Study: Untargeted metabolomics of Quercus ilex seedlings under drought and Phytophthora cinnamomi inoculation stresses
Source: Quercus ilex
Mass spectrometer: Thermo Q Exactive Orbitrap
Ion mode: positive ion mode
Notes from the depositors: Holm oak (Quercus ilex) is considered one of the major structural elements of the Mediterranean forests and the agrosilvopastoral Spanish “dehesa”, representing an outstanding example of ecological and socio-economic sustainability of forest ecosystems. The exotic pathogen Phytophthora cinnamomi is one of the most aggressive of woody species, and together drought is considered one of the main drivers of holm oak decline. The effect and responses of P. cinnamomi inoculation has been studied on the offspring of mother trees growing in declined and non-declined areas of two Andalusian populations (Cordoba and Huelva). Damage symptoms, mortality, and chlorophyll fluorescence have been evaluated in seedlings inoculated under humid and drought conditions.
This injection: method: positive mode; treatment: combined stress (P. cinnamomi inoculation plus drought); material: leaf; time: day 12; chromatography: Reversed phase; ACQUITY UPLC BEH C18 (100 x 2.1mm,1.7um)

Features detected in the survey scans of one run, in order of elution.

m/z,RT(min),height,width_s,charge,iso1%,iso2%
433.206,7.17,4.8e6,4,1,19,-
85.028,7.17,4.7e6,4,-,-,-
508.274,7.17,4.7e6,4,1,27,-
589.196,7.17,4.7e6,3,-,-,-
97.028,7.17,4.3e6,4,-,-,-
291.038,7.17,4.1e6,5,1,12,-
415.195,7.17,3.9e6,3,1,21,-
501.172,7.17,3.9e6,5,1,24,-
163.060,7.17,3.8e6,4,-,-,-
115.039,7.17,3.8e6,2,-,-,-
713.293,7.17,3.8e6,3,2,63,-
265.091,7.17,3.7e6,3,-,-,-
644.326,7.17,3.6e6,4,1,33,-
547.169,7.17,3.4e6,5,1,23,-
312.128,7.17,3.2e6,3,-,-,-
241.070,7.17,2.9e6,3,-,-,-
510.254,7.17,2.8e6,3,1,21,-
397.185,7.17,2.4e6,4,-,-,-
344.155,7.17,2.3e6,3,-,-,-
597.289,7.17,2.3e6,3,1,31,-
111.044,7.17,2.2e6,5,-,-,-
313.164,7.17,2.0e6,5,-,-,-
427.144,7.17,1.7e6,3,-,-,-
260.072,7.17,1.7e6,5,-,-,-
109.028,7.17,1.6e6,5,-,-,-
195.086,7.17,1.6e6,3,-,-,-
223.060,7.17,1.6e6,3,-,-,-
463.216,7.17,1.4e6,4,-,-,-
277.091,7.17,1.4e6,3,-,-,-
561.193,7.17,1.3e6,3,-,-,-
379.175,7.17,1.2e6,3,-,-,-
531.191,7.17,1.2e6,4,1,46,26
474.202,7.17,1.2e6,3,2,82,-
492.243,7.17,1.2e6,3,-,-,-
74.060,7.17,1.0e6,154,-,-,-
121.298,7.17,1.0e6,4,-,-,-
327.128,7.17,1.0e6,4,-,-,-
243.097,7.17,1.0e6,4,-,-,-
565.142,7.17,9.7e5,4,-,-,-
491.176,7.17,9.4e5,3,-,-,-
494.258,7.17,9.2e5,3,-,-,-
301.164,7.17,9.0e5,4,-,-,-
105.265,7.17,8.7e5,3,-,-,-
363.310,7.19,5.1e6,4,1,18,-
129.054,7.19,2.1e6,10,-,-,-
345.299,7.19,1.8e6,3,-,-,-
267.157,7.19,1.4e6,7,-,-,-
195.135,7.19,1.4e6,4,-,-,-
325.128,7.19,1.1e6,7,-,-,-
554.259,7.19,9.2e5,3,-,-,-
559.214,7.20,1.4e6,3,-,-,-
327.289,7.20,9.4e5,3,-,-,-
931.414,7.20,8.8e5,4,-,-,-
464.248,7.21,4.4e6,5,1,25,-
447.222,7.21,4.3e6,5,1,22,-
439.229,7.21,3.4e6,3,1,23,-
243.088,7.21,2.0e6,4,-,-,-
621.287,7.21,1.0e6,3,-,-,-
267.098,7.23,1.6e6,4,-,-,-
225.109,7.23,1.1e6,4,-,-,-
193.158,7.23,1.0e6,4,-,-,-
253.177,7.23,9.5e5,5,-,-,-
411.199,7.23,8.3e5,5,-,-,-
544.244,7.24,3.3e6,4,-,-,-
531.219,7.24,1.9e6,5,1,24,-
529.261,7.24,1.4e6,6,1,29,-
175.148,7.24,1.2e6,5,-,-,-
711.298,7.24,1.1e6,8,1,35,-
545.328,7.24,1.1e6,7,1,32,-
211.169,7.24,9.8e5,5,-,-,-
513.230,7.24,9.5e5,6,-,-,-
271.599,7.24,9.3e5,6,-,-,-
551.246,7.24,8.9e5,5,-,-,-
526.264,7.24,8.3e5,3,-,-,-
429.211,7.24,8.0e5,7,-,-,-
183.138,7.25,4.1e6,4,-,-,-
463.216,7.25,2.3e6,4,-,-,-
533.189,7.25,2.1e6,4,1,23,-
475.201,7.25,1.5e6,3,-,-,-
265.104,7.25,1.4e6,5,-,-,-
439.193,7.25,1.4e6,4,-,-,-
331.174,7.25,1.4e6,4,-,-,-
521.258,7.25,1.4e6,3,1,26,-
244.096,7.25,1.4e6,5,-,-,-
502.148,7.25,1.0e6,3,-,-,-
513.266,7.25,9.4e5,4,-,-,-
221.153,7.27,4.6e6,4,-,-,-
223.130,7.27,3.5e6,4,-,-,-
137.132,7.27,3.2e6,5,-,-,-
357.261,7.27,2.6e6,6,1,21,-
165.127,7.27,1.1e6,5,-,-,-
353.229,7.27,9.8e5,3,-,-,-
547.344,7.27,9.3e5,6,-,-,-
377.289,7.27,9.0e5,4,-,-,-
113.059,7.27,8.9e5,8,-,-,-
201.148,7.27,8.9e5,6,-,-,-
336.151,7.27,8.5e5,3,-,-,-
81.070,7.27,8.3e5,5,-,-,-
293.135,7.28,6.5e6,4,1,17,-
135.117,7.28,6.1e6,5,1,9,-
399.271,7.28,4.4e6,4,1,20,-
255.090,7.28,3.4e6,4,-,-,-
253.143,7.28,3.1e6,5,1,14,-
107.085,7.28,2.9e6,5,-,-,-
153.127,7.28,2.8e6,5,-,-,-
271.153,7.28,1.8e6,5,-,-,-
243.135,7.28,1.7e6,4,-,-,-
235.132,7.28,1.5e6,5,-,-,-
279.156,7.28,1.5e6,3,-,-,-
237.184,7.28,1.2e6,10,-,-,-
95.085,7.28,1.0e6,4,-,-,-
553.262,7.28,9.1e5,6,-,-,-
625.260,7.28,8.9e5,3,-,-,-
177.163,7.28,8.6e5,5,-,-,-
271.085,7.29,4.4e6,4,-,-,-
351.141,7.29,3.4e6,4,-,-,-
127.111,7.29,2.9e6,4,-,-,-
545.256,7.29,2.4e6,6,1,24,-
135.080,7.29,2.0e6,6,-,-,-
325.273,7.29,1.5e6,4,-,-,-
423.235,7.29,1.4e6,3,-,-,-
329.159,7.29,1.3e6,6,-,-,-
237.148,7.29,1.3e6,4,-,-,-
605.256,7.29,1.2e6,4,-,-,-
231.096,7.29,1.2e6,3,-,-,-
221.190,7.29,8.7e5,13,-,-,-
641.314,7.29,8.5e5,6,-,-,-
123.044,7.31,4.7e6,3,-,-,-
361.294,7.31,2.3e6,4,1,23,-
575.282,7.31,2.2e6,7,1,41,-
515.224,7.31,2.1e6,5,-,-,-
343.284,7.31,2.0e6,4,-,-,-
224.128,7.31,1.5e6,3,-,-,-
575.246,7.31,1.2e6,3,-,-,-
241.140,7.31,1.1e6,5,-,-,-
307.263,7.31,1.1e6,5,-,-,-
533.235,7.31,1.1e6,4,-,-,-
105.033,7.31,9.9e5,3,-,-,-
289.252,7.31,9.3e5,5,-,-,-
545.235,7.32,2.2e6,6,1,31,-
309.203,7.32,1.3e6,6,-,-,-
490.204,7.32,1.2e6,4,-,-,-
239.200,7.32,1.2e6,4,-,-,-
503.151,7.32,1.1e6,4,-,-,-
397.255,7.32,9.2e5,12,-,-,-
327.158,7.34,5.2e6,3,1,23,-
362.195,7.34,4.1e6,3,-,-,-
345.169,7.34,3.8e6,3,-,-,-
137.059,7.34,1.6e6,5,-,-,-
679.329,7.34,1.4e6,4,-,-,-
252.157,7.34,1.3e6,4,-,-,-
279.193,7.34,1.2e6,4,-,-,-
230.175,7.34,1.1e6,3,-,-,-
517.203,7.34,1.0e6,5,-,-,-
212.164,7.34,9.6e5,4,-,-,-
657.347,7.34,9.3e5,3,-,-,-
644.950,7.35,1.7e6,3,2,74,-
622.969,7.35,1.0e6,3,2,61,-
547.214,7.35,9.5e5,4,-,-,-
633.959,7.35,9.2e5,3,2,75,-
621.229,7.36,1.3e6,3,-,-,-
494.259,7.38,2.8e6,3,1,25,-
525.230,7.38,2.5e6,4,-,-,-
555.277,7.38,1.3e6,12,1,30,-
311.219,7.38,1.2e6,5,-,-,-
258.093,7.38,9.3e5,3,-,-,-
268.188,7.39,2.7e6,4,-,-,-
214.180,7.39,2.3e6,4,-,-,-
203.179,7.39,2.0e6,7,1,17,-
129.054,7.39,1.7e6,116,-,-,-
236.162,7.39,1.0e6,4,-,-,-
547.250,7.39,8.8e5,6,-,-,-
255.090,7.40,8.1e6,3,1,12,-
637.154,7.40,1.6e6,4,-,-,-
343.284,7.40,1.1e6,4,-,-,-
659.136,7.42,1.6e6,4,1,37,-
615.206,7.42,1.3e6,4,-,-,-
339.177,7.42,1.2e6,4,-,-,-
249.109,7.42,1.2e6,4,-,-,-
581.256,7.42,1.1e6,4,-,-,-
245.151,7.42,9.1e5,3,-,-,-
225.109,7.42,8.9e5,4,-,-,-
577.224,7.43,7.1e6,3,1,30,7
471.219,7.43,6.7e6,14,1,23,-
213.146,7.43,5.6e6,3,-,-,-
193.158,7.43,3.1e6,4,-,-,-
211.169,7.43,2.7e6,4,-,-,-
175.148,7.43,1.8e6,4,-,-,-
637.188,7.43,1.5e6,4,-,-,-
246.206,7.43,1.4e6,4,-,-,-
317.195,7.43,1.3e6,4,-,-,-
223.169,7.43,1.2e6,4,-,-,-
572.269,7.43,1.1e6,3,-,-,-
274.237,7.43,1.0e6,3,-,-,-
137.132,7.43,9.4e5,15,-,-,-
191.164,7.43,8.8e5,4,-,-,-
225.148,7.45,3.1e6,4,1,14,-
231.135,7.45,2.5e6,5,1,14,-
247.130,7.45,9.9e5,16,-,-,-
551.245,7.45,8.6e5,6,-,-,-
